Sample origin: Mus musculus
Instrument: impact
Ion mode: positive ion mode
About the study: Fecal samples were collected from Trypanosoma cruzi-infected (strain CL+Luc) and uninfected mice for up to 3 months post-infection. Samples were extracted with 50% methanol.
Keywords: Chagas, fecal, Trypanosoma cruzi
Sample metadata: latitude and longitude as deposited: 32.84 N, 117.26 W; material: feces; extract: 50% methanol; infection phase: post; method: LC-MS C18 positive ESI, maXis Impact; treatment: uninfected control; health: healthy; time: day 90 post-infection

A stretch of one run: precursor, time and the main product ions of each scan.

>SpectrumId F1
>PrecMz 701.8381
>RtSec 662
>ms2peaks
115.080 <0.30>, 117.095 <0.34>, 132.105 <0.56>, 175.137 <0.27>, 389.251 <0.35>, 447.293 <0.57>,
467.309 <0.32>, 563.379 <0.29>, 621.417 <0.27>, 682.129 <0.75>, 682.207 <0.46>, 682.461 <1.00>,
682.798 <0.53>, 683.467 <0.29>, 698.984 <0.37>, 699.235 <0.32>, 699.477 <0.30>, 699.976 <0.31>
//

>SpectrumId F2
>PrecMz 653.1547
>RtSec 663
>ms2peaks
87.048 <0.13>, 108.090 <0.25>, 117.096 <0.14>, 175.135 <0.14>, 233.179 <0.09>, 389.254 <0.13>,
447.289 <0.16>, 505.328 <0.16>, 563.374 <0.12>, 621.422 <0.12>, 634.910 <0.11>, 649.436 <0.50>,
649.630 <0.11>, 649.682 <1.00>, 649.934 <0.40>, 650.187 <0.29>, 650.442 <0.17>, 651.440 <0.20>
//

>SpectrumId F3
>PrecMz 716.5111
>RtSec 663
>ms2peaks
395.254 <0.43>, 409.270 <0.56>, 419.267 <0.42>, 424.273 <0.47>, 431.288 <0.55>, 438.289 <0.48>,
447.298 <0.53>, 453.298 <0.75>, 482.318 <0.72>, 505.339 <0.51>, 563.377 <0.54>, 621.421 <0.41>,
709.475 <0.53>, 713.982 <0.50>, 714.234 <1.00>, 714.484 <0.92>, 714.732 <0.43>, 714.982 <0.50>
//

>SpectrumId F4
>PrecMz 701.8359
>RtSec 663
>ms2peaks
99.086 <0.46>, 117.095 <0.49>, 132.105 <0.38>, 175.137 <0.43>, 380.246 <0.36>, 389.252 <0.56>,
438.294 <0.48>, 447.296 <0.43>, 460.311 <0.45>, 496.333 <0.52>, 563.375 <0.36>, 621.419 <0.38>,
682.130 <0.50>, 682.203 <0.43>, 682.460 <1.00>, 698.978 <0.44>, 699.226 <0.61>, 699.978 <0.45>
//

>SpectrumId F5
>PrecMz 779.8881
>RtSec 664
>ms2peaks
99.086 <0.38>, 151.090 <0.69>, 157.125 <0.47>, 374.240 <0.33>, 375.249 <0.33>, 424.272 <0.47>,
447.288 <0.42>, 467.307 <0.54>, 504.344 <0.42>, 519.848 <0.36>, 667.454 <0.49>, 667.784 <0.79>,
668.125 <0.57>, 701.802 <0.37>, 716.166 <0.57>, 716.496 <1.00>, 730.837 <0.61>, 765.514 <0.54>
//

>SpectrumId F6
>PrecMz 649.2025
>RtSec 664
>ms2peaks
87.048 <0.47>, 89.064 <0.34>, 117.095 <0.81>, 157.123 <0.32>, 175.137 <0.54>, 233.176 <0.47>,
405.253 <0.45>, 432.271 <0.42>, 490.327 <0.37>, 505.344 <0.44>, 621.420 <0.32>, 645.938 <0.42>,
646.457 <0.31>, 647.438 <1.00>
//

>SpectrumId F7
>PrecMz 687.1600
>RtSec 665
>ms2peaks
108.089 <0.15>, 115.078 <0.29>, 175.136 <0.22>, 389.255 <0.21>, 438.788 <0.18>, 447.292 <0.18>,
448.301 <0.14>, 496.836 <0.18>, 505.343 <0.17>, 525.354 <0.32>, 621.412 <0.19>, 667.459 <1.00>,
667.793 <0.78>, 668.123 <0.56>, 668.467 <0.57>, 671.200 <0.15>, 679.434 <0.17>, 683.471 <0.39>
//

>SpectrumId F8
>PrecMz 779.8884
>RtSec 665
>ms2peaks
99.084 <0.98>, 409.270 <0.94>, 409.766 <0.84>, 438.793 <0.75>, 447.292 <0.71>, 467.313 <1.00>,
519.342 <0.96>, 667.804 <0.73>, 701.481 <0.81>, 760.174 <0.70>
//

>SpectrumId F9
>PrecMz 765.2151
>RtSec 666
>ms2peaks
108.090 <0.73>, 175.138 <0.84>, 447.292 <0.67>, 468.308 <1.00>
//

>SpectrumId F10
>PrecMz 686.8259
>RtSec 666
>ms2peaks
99.084 <0.57>, 157.127 <0.52>, 175.135 <1.00>, 233.176 <0.45>, 380.241 <0.44>, 389.253 <0.56>,
447.291 <0.85>, 467.302 <0.47>, 496.337 <0.50>, 505.338 <0.81>, 563.382 <0.66>, 607.397 <0.45>,
621.409 <0.43>, 667.456 <0.58>, 667.786 <0.78>, 668.125 <0.59>, 683.140 <0.52>, 683.469 <0.75>
//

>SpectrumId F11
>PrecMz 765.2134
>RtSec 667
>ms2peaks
87.049 <0.45>, 99.086 <0.51>, 115.078 <0.46>, 157.123 <0.48>, 175.134 <0.48>, 233.182 <0.50>,
424.273 <0.52>, 439.283 <0.45>, 453.306 <0.58>, 482.309 <0.51>, 497.332 <0.60>, 526.335 <0.54>,
667.444 <0.45>, 687.472 <0.50>, 701.837 <0.58>, 716.495 <1.00>, 750.756 <0.46>, 762.510 <0.56>
//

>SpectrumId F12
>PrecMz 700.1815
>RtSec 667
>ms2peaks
117.094 <0.24>, 175.136 <0.16>, 186.128 <0.15>, 409.271 <0.15>, 431.282 <0.21>, 433.283 <0.18>,
438.292 <0.16>, 447.290 <0.26>, 505.339 <0.18>, 621.426 <0.17>, 665.449 <0.21>, 679.456 <0.29>,
696.461 <0.20>, 696.713 <0.69>, 696.962 <1.00>, 697.139 <0.22>, 697.211 <0.51>, 697.470 <0.28>
//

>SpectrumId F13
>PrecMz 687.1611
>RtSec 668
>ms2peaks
117.095 <0.68>, 157.107 <0.60>, 175.135 <0.40>, 233.177 <0.43>, 389.250 <0.70>, 409.268 <0.87>,
438.290 <0.76>, 438.794 <0.40>, 447.290 <0.91>, 467.309 <0.61>, 496.333 <0.85>, 505.335 <0.83>,
563.375 <0.46>, 621.416 <0.70>, 667.455 <0.41>, 667.792 <0.64>, 679.461 <0.70>, 685.449 <1.00>
//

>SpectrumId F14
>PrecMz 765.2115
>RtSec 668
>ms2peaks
186.127 <0.44>, 439.278 <0.39>, 467.308 <0.37>, 475.304 <0.58>, 496.332 <0.39>, 497.329 <0.39>,
555.370 <0.46>, 584.381 <0.40>, 665.455 <0.39>, 686.803 <0.83>, 687.138 <0.44>, 701.475 <0.55>,
701.808 <1.00>, 716.155 <0.78>, 737.506 <0.38>, 750.177 <0.46>, 762.012 <0.51>, 762.526 <0.41>
//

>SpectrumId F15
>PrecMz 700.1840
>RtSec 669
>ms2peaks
157.107 <0.12>, 373.241 <0.13>, 402.262 <0.12>, 409.261 <0.17>, 431.278 <0.14>, 431.779 <0.11>,
438.288 <0.12>, 447.290 <0.17>, 460.301 <0.18>, 467.304 <0.13>, 496.328 <0.13>, 505.328 <0.19>,
621.416 <0.12>, 696.455 <0.23>, 696.710 <0.72>, 696.961 <1.00>, 697.215 <0.67>, 697.466 <0.32>
//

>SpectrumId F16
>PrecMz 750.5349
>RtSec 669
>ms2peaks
389.250 <0.62>, 405.246 <0.46>, 417.266 <0.60>, 505.336 <0.47>, 533.346 <0.58>, 679.443 <0.48>,
687.136 <0.68>, 701.480 <1.00>, 701.815 <0.93>, 702.141 <0.87>, 702.490 <0.67>, 707.973 <0.54>,
731.166 <0.49>, 746.760 <0.49>, 747.002 <0.55>, 747.512 <0.86>, 747.839 <0.47>, 748.516 <0.79>
//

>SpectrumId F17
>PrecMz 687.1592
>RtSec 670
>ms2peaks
117.095 <0.25>, 380.248 <0.41>, 389.254 <0.39>, 409.270 <0.53>, 409.771 <0.25>, 438.290 <0.59>,
438.791 <0.26>, 447.292 <0.36>, 467.309 <0.42>, 496.331 <0.36>, 496.829 <0.23>, 505.335 <0.33>,
525.354 <0.32>, 563.376 <0.33>, 621.415 <0.43>, 667.791 <0.25>, 679.462 <0.49>, 685.455 <1.00>
//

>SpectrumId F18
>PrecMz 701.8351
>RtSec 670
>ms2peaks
117.095 <0.79>, 373.239 <0.64>, 380.247 <0.59>, 431.280 <0.75>, 438.288 <0.83>, 447.294 <0.85>,
460.303 <0.79>, 467.310 <0.58>, 489.323 <0.73>, 496.331 <0.60>, 525.353 <0.58>, 563.378 <0.62>,
621.420 <1.00>, 679.458 <0.74>, 686.799 <0.58>, 687.137 <0.59>
//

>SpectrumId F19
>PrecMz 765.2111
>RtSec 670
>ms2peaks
99.085 <0.69>, 438.287 <0.58>, 439.282 <0.67>, 447.289 <0.68>, 467.311 <0.64>, 468.300 <0.59>,
497.324 <0.81>, 497.822 <0.52>, 507.320 <0.58>, 526.347 <0.81>, 563.377 <1.00>, 686.809 <0.72>,
701.490 <0.79>, 701.812 <0.82>, 702.146 <0.59>, 737.506 <0.56>, 750.848 <0.51>, 761.756 <0.69>
//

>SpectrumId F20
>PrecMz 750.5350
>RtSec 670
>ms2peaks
117.095 <0.47>, 175.136 <0.39>, 313.202 <0.38>, 388.245 <0.43>, 405.250 <0.40>, 409.267 <0.55>,
446.288 <0.45>, 475.309 <0.36>, 496.337 <0.42>, 533.347 <0.41>, 533.851 <0.35>, 686.804 <0.59>,
687.139 <0.99>, 701.480 <1.00>, 701.813 <0.86>, 702.144 <0.57>, 702.487 <0.39>, 748.524 <0.38>
//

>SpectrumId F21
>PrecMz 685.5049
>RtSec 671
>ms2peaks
351.224 <0.35>, 380.246 <0.45>, 389.252 <0.65>, 409.268 <0.71>, 438.287 <0.68>, 438.791 <0.35>,
447.292 <0.51>, 467.311 <0.68>, 467.812 <0.38>, 496.331 <0.56>, 505.334 <0.61>, 525.351 <0.49>,
563.378 <0.48>, 621.419 <0.63>, 679.460 <0.49>, 682.130 <0.44>, 682.206 <0.33>, 682.457 <1.00>
//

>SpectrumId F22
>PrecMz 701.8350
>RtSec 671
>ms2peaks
117.094 <0.77>, 389.255 <0.59>, 409.267 <0.80>, 431.281 <0.72>, 433.280 <0.53>, 438.296 <0.55>,
447.293 <0.60>, 460.303 <1.00>, 467.311 <0.81>, 489.324 <0.93>, 491.320 <0.59>, 496.329 <0.72>,
679.462 <0.60>, 685.703 <0.71>, 686.804 <0.82>, 687.142 <0.62>
//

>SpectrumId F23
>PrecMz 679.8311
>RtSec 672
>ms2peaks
117.095 <0.43>, 351.226 <0.36>, 371.244 <0.36>, 380.249 <0.84>, 380.753 <0.37>, 389.253 <0.54>,
409.271 <0.96>, 409.772 <0.47>, 438.289 <0.96>, 438.794 <0.62>, 447.294 <0.75>, 467.310 <1.00>,
467.814 <0.52>, 496.332 <0.77>, 496.835 <0.41>, 505.334 <0.62>, 525.353 <0.61>, 525.855 <0.32>
//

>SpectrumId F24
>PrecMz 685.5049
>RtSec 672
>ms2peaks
175.137 <0.48>, 313.201 <0.44>, 380.248 <0.76>, 389.252 <0.54>, 409.270 <0.72>, 409.773 <0.45>,
438.290 <0.93>, 447.293 <0.82>, 467.312 <0.96>, 467.814 <0.52>, 468.315 <0.45>, 496.331 <0.90>,
496.832 <0.50>, 505.336 <0.74>, 563.375 <0.54>, 621.418 <0.90>, 679.459 <1.00>, 682.465 <0.89>
//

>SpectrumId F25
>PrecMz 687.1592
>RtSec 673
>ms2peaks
380.246 <0.25>, 389.253 <0.24>, 409.268 <0.35>, 438.289 <0.33>, 447.293 <0.35>, 467.311 <0.34>,
496.329 <0.23>, 505.337 <0.23>, 525.352 <0.19>, 563.376 <0.25>, 621.415 <0.29>, 679.461 <0.35>,
685.456 <1.00>
//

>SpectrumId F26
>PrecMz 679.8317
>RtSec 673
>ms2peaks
117.095 <0.44>, 175.137 <0.30>, 351.229 <0.38>, 371.244 <0.30>, 380.249 <0.63>, 389.253 <0.62>,
409.271 <0.96>, 409.773 <0.45>, 438.291 <0.99>, 438.791 <0.46>, 447.295 <0.56>, 467.311 <1.00>,
467.810 <0.36>, 496.332 <0.87>, 496.834 <0.39>, 505.338 <0.49>, 525.351 <0.54>, 554.374 <0.35>
//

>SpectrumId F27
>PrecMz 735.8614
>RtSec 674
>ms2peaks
117.095 <0.32>, 175.136 <0.20>, 389.251 <0.18>, 395.248 <0.28>, 447.289 <0.28>, 453.297 <0.26>,
482.319 <0.41>, 482.820 <0.20>, 505.332 <0.33>, 540.360 <0.23>, 679.464 <0.23>, 686.807 <0.66>,
687.144 <1.00>, 687.475 <0.71>, 716.158 <0.25>, 716.485 <0.19>, 733.171 <0.18>, 733.508 <0.38>
//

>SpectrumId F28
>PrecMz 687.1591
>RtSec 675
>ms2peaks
380.249 <0.32>, 389.254 <0.28>, 409.270 <0.36>, 438.291 <0.46>, 447.294 <0.40>, 467.308 <0.40>,
496.332 <0.32>, 496.834 <0.21>, 505.336 <0.33>, 525.353 <0.29>, 563.379 <0.30>, 621.418 <0.32>,
679.461 <0.50>, 685.455 <1.00>
//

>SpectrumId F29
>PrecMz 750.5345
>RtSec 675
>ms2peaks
359.227 <0.54>, 388.246 <0.55>, 389.254 <0.52>, 409.269 <0.67>, 417.267 <0.58>, 446.290 <1.00>,
447.294 <0.97>, 467.308 <0.49>, 475.312 <0.69>, 496.830 <0.55>, 562.370 <0.68>, 679.463 <0.66>,
686.803 <0.97>, 687.141 <0.90>, 687.473 <0.69>, 701.480 <0.65>, 735.835 <0.66>, 737.508 <0.69>
//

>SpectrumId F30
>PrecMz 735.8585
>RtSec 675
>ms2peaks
380.247 <0.31>, 389.250 <0.28>, 409.274 <0.23>, 424.274 <0.26>, 433.279 <0.28>, 438.290 <0.39>,
447.301 <0.26>, 453.295 <0.24>, 467.316 <0.23>, 482.315 <0.24>, 511.836 <0.26>, 540.869 <0.25>,
598.406 <0.29>, 621.415 <0.25>, 686.805 <0.58>, 687.140 <1.00>, 687.473 <0.99>, 687.808 <0.40>
//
